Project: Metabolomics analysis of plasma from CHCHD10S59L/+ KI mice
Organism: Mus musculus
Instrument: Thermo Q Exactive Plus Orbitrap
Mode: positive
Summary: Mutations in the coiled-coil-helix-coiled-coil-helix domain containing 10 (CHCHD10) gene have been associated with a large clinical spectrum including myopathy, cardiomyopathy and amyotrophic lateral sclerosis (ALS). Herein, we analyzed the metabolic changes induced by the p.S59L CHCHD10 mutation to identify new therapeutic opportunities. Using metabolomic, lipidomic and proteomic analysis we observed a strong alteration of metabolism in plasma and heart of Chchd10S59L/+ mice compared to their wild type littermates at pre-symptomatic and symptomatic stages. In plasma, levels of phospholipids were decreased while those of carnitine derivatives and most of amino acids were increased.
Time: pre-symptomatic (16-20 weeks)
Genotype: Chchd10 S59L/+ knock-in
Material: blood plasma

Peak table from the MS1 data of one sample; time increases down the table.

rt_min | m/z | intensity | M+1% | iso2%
1.21 | 330.265 | 1.7e6 | - | -
1.21 | 72.045 | 1.2e6 | - | -
1.21 | 454.390 | 1.2e6 | - | -
1.21 | 366.338 | 9.3e5 | - | -
1.21 | 224.165 | 7.9e5 | - | -
1.21 | 326.342 | 6.4e5 | - | -
1.21 | 447.275 | 5.3e5 | - | -
1.21 | 566.572 | 2.2e6 | - | -
1.21 | 520.511 | 1.6e6 | 33 | -
1.21 | 249.170 | 1.6e6 | - | -
1.21 | 214.181 | 1.5e6 | - | -
1.21 | 413.245 | 1.3e6 | - | -
1.21 | 422.364 | 1.0e6 | - | -
1.21 | 227.165 | 9.1e5 | - | -
1.21 | 357.207 | 8.1e5 | - | -
1.21 | 69.070 | 2.1e6 | - | -
1.21 | 131.086 | 1.7e6 | - | -
1.21 | 398.243 | 1.5e6 | - | -
1.21 | 369.183 | 1.0e6 | - | -
1.21 | 225.149 | 1.0e6 | - | -
1.21 | 593.599 | 9.1e5 | - | -
1.21 | 373.202 | 8.2e5 | - | -
1.21 | 438.395 | 7.7e5 | - | -
1.21 | 334.312 | 7.2e5 | - | -
1.21 | 426.359 | 7.0e5 | - | -
1.21 | 99.045 | 6.7e5 | - | -
1.22 | 368.353 | 1.1e6 | - | -
1.22 | 120.089 | 1.0e6 | - | -
1.22 | 111.117 | 9.4e5 | - | -
1.22 | 382.333 | 9.2e5 | - | -
1.22 | 400.234 | 7.7e5 | - | -
1.22 | 340.322 | 6.0e5 | - | -
1.22 | 160.134 | 2.3e6 | - | -
1.22 | 97.065 | 2.0e6 | - | -
1.22 | 370.332 | 1.7e6 | - | -
1.22 | 353.270 | 1.7e6 | - | -
1.22 | 85.066 | 1.5e6 | - | -
1.22 | 71.086 | 1.4e6 | - | -
1.22 | 80.050 | 1.4e6 | - | -
1.22 | 715.585 | 1.0e6 | - | -
1.22 | 438.359 | 1.0e6 | - | -
1.22 | 100.113 | 9.0e5 | - | -
1.22 | 281.906 | 8.8e5 | - | -
1.22 | 148.120 | 8.7e5 | - | -
1.22 | 213.149 | 6.7e5 | - | -
1.22 | 325.322 | 6.7e5 | - | -
1.22 | 420.348 | 6.2e5 | - | -
1.22 | 124.121 | 4.9e5 | - | -
1.23 | 240.233 | 2.2e6 | - | -
1.23 | 326.306 | 2.1e6 | - | -
1.23 | 468.390 | 2.0e6 | - | -
1.23 | 71.050 | 1.9e6 | - | -
1.23 | 72.045 | 1.6e6 | - | -
1.23 | 59.037 | 1.4e6 | - | -
1.23 | 211.145 | 1.2e6 | - | -
1.23 | 335.295 | 1.2e6 | - | -
1.23 | 168.102 | 1.1e6 | - | -
1.23 | 667.600 | 1.1e6 | - | -
1.23 | 369.265 | 9.9e5 | - | -
1.23 | 199.189 | 9.2e5 | - | -
1.23 | 356.317 | 8.9e5 | - | -
1.23 | 468.370 | 8.0e5 | - | -
1.23 | 227.220 | 6.9e5 | - | -
1.23 | 282.898 | 5.7e5 | - | -
1.23 | 562.540 | 2.6e6 | - | -
1.23 | 270.280 | 2.3e6 | - | -
1.23 | 192.139 | 2.2e6 | - | -
1.23 | 211.157 | 2.0e6 | - | -
1.23 | 237.149 | 1.6e6 | - | -
1.23 | 585.521 | 1.6e6 | - | -
1.23 | 255.160 | 1.1e6 | - | -
1.23 | 65.039 | 8.3e5 | - | -
1.23 | 151.076 | 8.3e5 | - | -
1.23 | 106.066 | 7.8e5 | - | -
1.23 | 133.065 | 6.7e5 | - | -
1.23 | 113.060 | 6.5e5 | - | -
1.23 | 69.034 | 6.5e5 | - | -
1.24 | 124.113 | 2.6e6 | - | -
1.24 | 432.239 | 2.1e6 | - | -
1.24 | 366.301 | 1.6e6 | - | -
1.24 | 86.061 | 1.4e6 | - | -
1.24 | 99.081 | 1.2e6 | - | -
1.24 | 167.143 | 1.1e6 | - | -
1.24 | 132.081 | 9.0e5 | - | -
1.24 | 144.139 | 7.9e5 | - | -
1.24 | 336.291 | 7.6e5 | - | -
1.24 | 115.055 | 2.5e6 | - | -
1.24 | 128.107 | 2.1e6 | - | -
1.24 | 100.076 | 1.7e6 | - | -
1.24 | 308.296 | 1.3e6 | - | -
1.24 | 110.097 | 1.2e6 | - | -
1.24 | 83.050 | 1.1e6 | - | -
1.24 | 186.113 | 1.0e6 | - | -
1.24 | 59.036 | 8.3e5 | - | -
1.24 | 71.085 | 7.4e5 | - | -
1.24 | 102.092 | 4.7e5 | - | -
1.25 | 69.071 | 2.6e6 | - | -
1.25 | 141.091 | 2.2e6 | - | -
1.25 | 367.249 | 2.1e6 | - | -
1.25 | 72.045 | 1.8e6 | - | -
1.25 | 716.452 | 1.7e6 | - | -
1.25 | 143.107 | 1.6e6 | - | -
1.25 | 487.311 | 1.3e6 | - | -
1.25 | 322.275 | 1.3e6 | - | -
1.25 | 189.164 | 1.2e6 | - | -
1.25 | 224.202 | 1.1e6 | - | -
1.25 | 140.107 | 1.1e6 | - | -
1.25 | 312.291 | 1.0e6 | - | -
1.25 | 310.275 | 2.6e6 | - | -
1.25 | 139.112 | 2.5e6 | - | -
1.25 | 333.301 | 2.3e6 | - | -
1.25 | 253.253 | 2.2e6 | - | -
1.25 | 609.522 | 1.7e6 | 62 | -
1.25 | 165.164 | 1.4e6 | - | -
1.25 | 342.265 | 1.3e6 | - | -
1.25 | 350.306 | 1.3e6 | - | -
1.25 | 319.285 | 8.5e5 | - | -
1.25 | 613.546 | 7.1e5 | - | -
1.25 | 320.257 | 2.1e6 | - | -
1.25 | 350.328 | 2.0e6 | - | -
1.25 | 459.279 | 1.9e6 | - | -
1.25 | 351.254 | 1.7e6 | - | -
1.25 | 414.322 | 1.7e6 | - | -
1.25 | 300.290 | 1.3e6 | - | -
1.25 | 74.061 | 1.1e6 | - | -
1.25 | 682.446 | 1.0e6 | - | -
1.25 | 72.285 | 9.9e5 | - | -
1.25 | 254.256 | 6.7e5 | - | -
1.25 | 231.211 | 6.6e5 | - | -
1.26 | 591.511 | 1.7e6 | - | -
1.26 | 334.215 | 1.0e6 | - | -
1.26 | 348.291 | 7.8e5 | - | -
1.26 | 338.270 | 6.9e5 | - | -
1.26 | 294.128 | 2.5e6 | - | -
1.26 | 146.060 | 2.4e6 | - | -
1.26 | 326.270 | 1.1e6 | - | -
1.26 | 249.106 | 1.0e6 | - | -
1.26 | 72.045 | 9.1e5 | - | -
1.26 | 347.186 | 6.0e5 | - | -
1.27 | 114.092 | 1.9e6 | - | -
1.27 | 137.133 | 1.3e6 | - | -
1.27 | 151.148 | 1.2e6 | - | -
1.27 | 593.526 | 9.4e5 | - | -
1.27 | 378.162 | 9.4e5 | - | -
1.27 | 225.222 | 8.2e5 | - | -
1.27 | 300.254 | 6.9e5 | - | -
1.27 | 209.055 | 6.6e5 | - | -
1.27 | 151.097 | 4.9e5 | - | -
1.27 | 141.128 | 2.2e6 | - | -
1.27 | 265.217 | 1.7e6 | - | -
1.27 | 219.211 | 1.0e6 | - | -
1.27 | 222.059 | 5.5e5 | - | -
1.27 | 254.076 | 5.5e5 | - | -
1.28 | 256.228 | 1.8e6 | - | -
1.28 | 83.086 | 1.7e6 | - | -
1.28 | 253.217 | 1.7e6 | - | -
1.28 | 253.144 | 1.4e6 | - | -
1.28 | 607.506 | 1.4e6 | - | -
1.28 | 375.156 | 1.2e6 | - | -
1.28 | 179.180 | 1.0e6 | - | -
1.28 | 322.159 | 9.8e5 | - | -
1.28 | 408.173 | 7.4e5 | - | -
1.28 | 408.369 | 6.8e5 | - | -
1.28 | 408.240 | 6.8e5 | - | -
1.28 | 344.336 | 6.3e5 | - | -
1.28 | 356.280 | 5.2e5 | - | -
1.28 | 400.234 | 5.0e5 | - | -
1.28 | 252.079 | 2.1e6 | - | -
1.28 | 266.249 | 1.4e6 | - | -
1.28 | 332.221 | 1.2e6 | - | -
1.28 | 271.228 | 1.2e6 | - | -
1.28 | 467.386 | 1.1e6 | - | -
1.28 | 512.417 | 1.1e6 | - | -
1.28 | 205.080 | 9.8e5 | - | -
1.28 | 348.151 | 8.5e5 | - | -
1.28 | 572.353 | 8.3e5 | - | -
1.28 | 556.358 | 7.4e5 | - | -
1.28 | 405.192 | 7.4e5 | - | -
1.28 | 158.154 | 6.9e5 | - | -
1.28 | 322.239 | 6.8e5 | - | -
1.28 | 327.302 | 6.8e5 | - | -
1.28 | 125.016 | 6.7e5 | - | -
1.28 | 263.201 | 6.3e5 | - | -
1.29 | 207.058 | 1.6e6 | - | -
1.29 | 368.244 | 6.9e5 | - | -
1.29 | 269.231 | 6.8e5 | - | -
1.29 | 605.491 | 5.6e5 | - | -
1.29 | 280.140 | 3.8e5 | - | -
1.29 | 363.311 | 1.7e6 | - | -
1.29 | 236.202 | 1.2e6 | - | -
1.29 | 247.206 | 1.0e6 | - | -
1.29 | 235.206 | 1.0e6 | - | -
1.29 | 224.084 | 9.0e5 | - | -
1.29 | 267.160 | 8.1e5 | - | -
1.29 | 251.201 | 7.7e5 | - | -
1.29 | 362.167 | 7.7e5 | - | -
1.29 | 608.509 | 6.8e5 | - | -
1.29 | 217.196 | 6.5e5 | - | -
1.29 | 190.050 | 5.7e5 | - | -
1.29 | 174.055 | 5.4e5 | - | -
1.29 | 235.170 | 5.0e5 | - | -
1.29 | 187.149 | 4.7e5 | - | -
1.29 | 343.333 | 2.3e6 | - | -
1.29 | 380.338 | 2.2e6 | - | -
1.29 | 272.259 | 1.9e6 | - | -
1.29 | 191.180 | 1.4e6 | - | -
1.29 | 258.207 | 1.3e6 | - | -
1.29 | 219.175 | 1.3e6 | - | -
1.29 | 298.238 | 1.1e6 | - | -
1.29 | 187.076 | 9.1e5 | - | -
1.29 | 291.216 | 8.1e5 | - | -
1.29 | 340.286 | 8.0e5 | - | -
1.29 | 392.178 | 6.2e5 | - | -
1.29 | 249.186 | 5.9e5 | - | -
1.29 | 373.202 | 5.5e5 | - | -
1.29 | 249.149 | 5.2e5 | - | -
1.29 | 201.164 | 4.0e5 | - | -
1.30 | 280.228 | 2.4e6 | - | -
1.30 | 268.191 | 2.1e6 | - | -
1.30 | 144.983 | 2.0e6 | - | -
1.30 | 354.302 | 1.7e6 | - | -
1.30 | 251.140 | 1.6e6 | - | -
1.30 | 623.501 | 1.5e6 | - | -
1.30 | 368.317 | 1.5e6 | - | -
1.30 | 177.164 | 1.4e6 | - | -
1.30 | 508.328 | 1.3e6 | - | -
1.30 | 205.159 | 9.9e5 | - | -
1.30 | 433.380 | 9.9e5 | - | -
1.30 | 484.328 | 9.5e5 | - | -
1.30 | 351.218 | 9.5e5 | - | -
1.30 | 329.187 | 9.4e5 | - | -
1.30 | 172.170 | 9.4e5 | - | -
1.30 | 639.496 | 8.9e5 | 53 | -
1.30 | 307.239 | 8.7e5 | - | -
1.30 | 266.176 | 8.3e5 | - | -
1.30 | 324.254 | 7.8e5 | - | -
1.30 | 146.981 | 7.1e5 | - | -
1.30 | 324.135 | 7.1e5 | - | -
1.30 | 222.186 | 6.5e5 | - | -
1.30 | 251.128 | 6.0e5 | - | -
1.30 | 252.233 | 5.8e5 | - | -
1.30 | 271.155 | 5.4e5 | - | -
1.30 | 306.244 | 5.2e5 | - | -
1.30 | 239.128 | 4.8e5 | - | -
1.30 | 625.516 | 4.8e5 | - | -
1.30 | 307.191 | 4.3e5 | - | -
1.30 | 267.123 | 4.3e5 | - | -
1.30 | 223.170 | 2.1e6 | - | -
1.30 | 244.228 | 1.6e6 | - | -
1.30 | 268.264 | 1.6e6 | - | -
1.30 | 285.124 | 1.6e6 | - | -
1.30 | 207.123 | 1.2e6 | - | -
1.30 | 481.282 | 1.1e6 | - | -
1.30 | 217.155 | 1.0e6 | - | -
1.30 | 342.229 | 9.9e5 | - | -
1.30 | 313.192 | 8.6e5 | - | -
1.30 | 209.073 | 8.5e5 | - | -
1.30 | 340.250 | 7.9e5 | - | -
1.30 | 256.119 | 7.8e5 | - | -
1.30 | 343.264 | 7.0e5 | - | -
1.30 | 354.265 | 6.7e5 | - | -
1.30 | 738.535 | 6.4e5 | - | -
1.30 | 149.101 | 5.5e5 | - | -
1.30 | 321.182 | 5.0e5 | - | -
1.30 | 440.229 | 4.7e5 | - | -
1.30 | 284.186 | 4.2e5 | - | -
1.30 | 225.186 | 4.0e5 | - | -
1.31 | 425.412 | 1.7e6 | 30 | -
1.31 | 224.092 | 1.2e6 | - | -
1.31 | 302.176 | 8.7e5 | - | -
1.31 | 621.486 | 6.5e5 | - | -
1.31 | 252.196 | 4.8e5 | - | -
1.31 | 423.396 | 4.8e5 | - | -
1.31 | 403.151 | 4.4e5 | - | -
1.31 | 101.060 | 3.8e5 | - | -
1.31 | 196.170 | 2.1e6 | - | -
1.31 | 274.181 | 1.7e6 | - | -
1.31 | 336.252 | 8.6e5 | - | -
1.31 | 511.412 | 8.5e5 | - | -
1.31 | 421.380 | 6.6e5 | - | -
1.31 | 223.989 | 5.1e5 | - | -
1.31 | 338.234 | 4.6e5 | - | -
1.32 | 284.223 | 1.7e6 | - | -
1.32 | 179.143 | 1.6e6 | - | -
1.32 | 210.186 | 1.5e6 | - | -
1.32 | 347.223 | 1.4e6 | - | -
1.32 | 452.396 | 1.3e6 | - | -
1.32 | 255.252 | 1.2e6 | - | -
1.32 | 421.354 | 1.1e6 | - | -
1.32 | 391.179 | 1.1e6 | - | -
1.32 | 755.564 | 9.4e5 | 53 | -
1.32 | 690.555 | 8.6e5 | - | -
1.32 | 249.222 | 7.7e5 | - | -
1.32 | 390.222 | 7.6e5 | - | -
1.32 | 280.092 | 7.6e5 | - | -
1.32 | 174.076 | 6.0e5 | - | -
1.32 | 389.172 | 4.7e5 | - | -
1.32 | 304.192 | 4.6e5 | - | -
1.32 | 267.196 | 4.5e5 | - | -
1.32 | 371.292 | 4.4e5 | - | -
1.32 | 353.281 | 4.0e5 | - | -
1.32 | 386.255 | 3.8e5 | - | -
1.32 | 247.133 | 3.8e5 | - | -
1.32 | 315.135 | 2.3e6 | 24 | -
1.32 | 278.095 | 2.1e6 | - | -
1.32 | 259.206 | 2.0e6 | - | -
1.32 | 359.328 | 2.0e6 | - | -
1.32 | 242.176 | 1.7e6 | - | -
1.32 | 185.165 | 1.6e6 | - | -
1.32 | 266.212 | 1.4e6 | - | -
1.32 | 237.124 | 1.3e6 | - | -
1.32 | 334.236 | 1.3e6 | - | -
1.32 | 290.176 | 1.2e6 | - | -
1.32 | 499.293 | 1.1e6 | - | -
1.32 | 274.217 | 1.0e6 | - | -
1.32 | 197.154 | 7.7e5 | - | -
1.32 | 238.181 | 6.3e5 | - | -
1.32 | 186.113 | 6.3e5 | - | -
1.32 | 221.154 | 6.2e5 | - | -
1.32 | 356.300 | 6.0e5 | - | -
1.32 | 310.203 | 5.9e5 | - | -
1.32 | 462.269 | 5.8e5 | - | -
1.32 | 248.165 | 5.7e5 | - | -
1.32 | 169.086 | 5.2e5 | - | -
1.32 | 243.088 | 4.8e5 | - | -
1.32 | 120.081 | 4.7e5 | - | -
1.32 | 318.171 | 4.3e5 | - | -
1.32 | 358.223 | 4.1e5 | - | -
1.33 | 208.170 | 1.3e6 | - | -
1.33 | 264.160 | 9.1e5 | - | -
1.33 | 279.171 | 5.8e5 | - | -
1.33 | 178.100 | 5.5e5 | - | -
1.33 | 350.233 | 5.1e5 | - | -
1.33 | 236.165 | 4.9e5 | - | -
1.33 | 260.165 | 4.8e5 | - | -
1.33 | 111.045 | 4.6e5 | - | -
1.33 | 317.187 | 4.3e5 | - | -
1.33 | 306.207 | 2.6e6 | - | -
1.33 | 177.128 | 1.3e6 | - | -
1.33 | 230.176 | 1.3e6 | - | -
1.33 | 159.117 | 1.2e6 | - | -
1.33 | 177.047 | 1.1e6 | - | -
1.33 | 343.166 | 8.9e5 | - | -
1.33 | 252.160 | 8.8e5 | - | -
1.33 | 227.139 | 8.6e5 | - | -
1.33 | 298.166 | 7.7e5 | - | -
1.33 | 556.444 | 7.6e5 | - | -
1.33 | 141.959 | 7.4e5 | - | -
1.33 | 309.218 | 5.6e5 | - | -
1.33 | 207.139 | 5.6e5 | - | -
1.33 | 282.207 | 5.5e5 | - | -
1.33 | 340.213 | 5.4e5 | - | -
1.33 | 289.181 | 5.2e5 | - | -
1.33 | 343.203 | 4.8e5 | - | -
1.33 | 345.248 | 4.3e5 | - | -
1.33 | 552.484 | 4.3e5 | - | -
1.33 | 221.118 | 3.9e5 | - | -
1.33 | 263.129 | 3.7e5 | - | -
1.33 | 201.106 | 9.2e5 | - | -
1.33 | 224.165 | 7.6e5 | - | -
1.33 | 373.307 | 7.3e5 | - | -
1.33 | 238.081 | 5.7e5 | - | -
1.33 | 295.203 | 5.6e5 | - | -
1.33 | 235.133 | 5.0e5 | - | -
1.33 | 193.086 | 4.7e5 | - | -
1.33 | 183.102 | 4.6e5 | - | -
1.33 | 306.171 | 4.5e5 | - | -
1.33 | 407.338 | 4.4e5 | - | -
1.33 | 469.402 | 4.2e5 | - | -
1.34 | 324.218 | 2.4e6 | 21 | -
1.34 | 540.236 | 1.4e6 | 34 | -
1.34 | 182.986 | 1.2e6 | - | -
1.34 | 222.150 | 8.2e5 | - | -
1.34 | 301.156 | 7.4e5 | - | -
1.34 | 451.392 | 6.7e5 | - | -
1.34 | 188.071 | 4.8e5 | - | -
1.34 | 223.133 | 4.4e5 | - | -
1.34 | 183.150 | 2.4e6 | - | -
1.34 | 138.128 | 2.1e6 | - | -
1.34 | 499.376 | 1.9e6 | 37 | -
1.34 | 251.176 | 1.6e6 | - | -
1.34 | 236.084 | 1.6e6 | - | -
1.34 | 301.119 | 1.6e6 | 26 | -
1.34 | 305.187 | 1.3e6 | - | -
1.34 | 85.066 | 1.2e6 | - | -
1.34 | 288.254 | 1.1e6 | - | -
1.34 | 268.074 | 8.3e5 | - | -
1.34 | 280.155 | 6.8e5 | - | -
1.34 | 166.123 | 6.7e5 | - | -
1.34 | 136.076 | 6.6e5 | - | -
1.34 | 297.161 | 5.5e5 | - | -
1.34 | 173.097 | 5.3e5 | - | -
1.34 | 201.160 | 4.9e5 | - | -
1.34 | 225.113 | 4.5e5 | - | -
1.34 | 280.192 | 4.4e5 | - | -
1.34 | 355.224 | 4.4e5 | - | -
1.34 | 223.053 | 4.2e5 | - | -
1.34 | 176.107 | 4.0e5 | - | -
1.35 | 151.112 | 2.0e6 | - | -
1.35 | 437.375 | 1.9e6 | - | -
